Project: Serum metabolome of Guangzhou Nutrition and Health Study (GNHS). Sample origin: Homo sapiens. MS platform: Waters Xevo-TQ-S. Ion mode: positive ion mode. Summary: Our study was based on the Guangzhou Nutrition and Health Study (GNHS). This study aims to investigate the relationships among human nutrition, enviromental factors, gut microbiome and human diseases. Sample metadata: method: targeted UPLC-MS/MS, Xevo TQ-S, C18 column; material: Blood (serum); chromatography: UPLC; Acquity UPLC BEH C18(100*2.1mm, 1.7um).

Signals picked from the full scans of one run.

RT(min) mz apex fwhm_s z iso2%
5.03 384.200 4.4e3 2 - -
5.10 228.000 1.0e4 2 - -
5.11 494.000 4.2e3 2 - -
5.12 546.200 1.5e5 3 - -
5.18 265.000 1.2e4 1 - -
5.20 381.200 1.6e6 3 - -
5.20 222.000 3.5e4 5 - -
5.20 228.000 1.2e4 2 - -
5.20 259.000 9.6e3 2 - -
5.26 546.200 6.6e3 2 - -
5.27 265.000 2.3e3 2 - -
5.28 560.200 1.8e5 2 - -
5.29 384.200 1.1e7 3 - -
5.30 546.200 2.1e4 1 - -
5.30 259.000 1.5e4 2 - -
5.31 254.000 5.2e5 3 - -
5.31 381.200 4.0e4 3 - -
5.33 222.000 2.4e4 8 - -
5.34 228.000 5.4e3 6 - -
5.36 259.000 3.4e3 5 - -
5.39 265.000 8.2e3 1 - -
5.42 343.100 1.5e4 2 - -
5.46 131.900 9.3e3 3 - -
5.51 259.000 9.4e3 3 - -
5.51 265.000 7.4e3 2 - -
5.52 560.200 1.1e5 2 - -
5.53 131.900 1.0e4 4 - -
5.56 384.200 4.9e4 2 - -
5.58 222.000 1.6e4 2 - -
5.60 228.000 1.2e4 3 - -
5.60 260.000 1.5e5 4 - -
5.61 446.200 6.7e4 2 - -
5.64 259.000 2.3e5 3 - -
5.65 315.100 2.3e5 3 - -
5.68 405.100 7.2e5 3 - -
5.69 222.000 2.9e4 3 - -
5.69 228.000 1.4e4 2 - -
5.71 265.000 4.5e3 4 - -
5.72 384.200 1.2e4 2 - -
5.73 131.900 1.5e4 1 - -
5.78 228.000 1.2e4 2 - -
5.80 287.800 2.4e4 2 - -
5.84 228.000 4.0e3 2 - -
5.85 384.200 6.2e3 3 - -
5.86 381.200 7.3e3 1 - -
5.92 228.000 4.9e3 1 - -
5.94 265.000 4.2e3 3 - -
5.97 381.200 2.8e3 2 - -
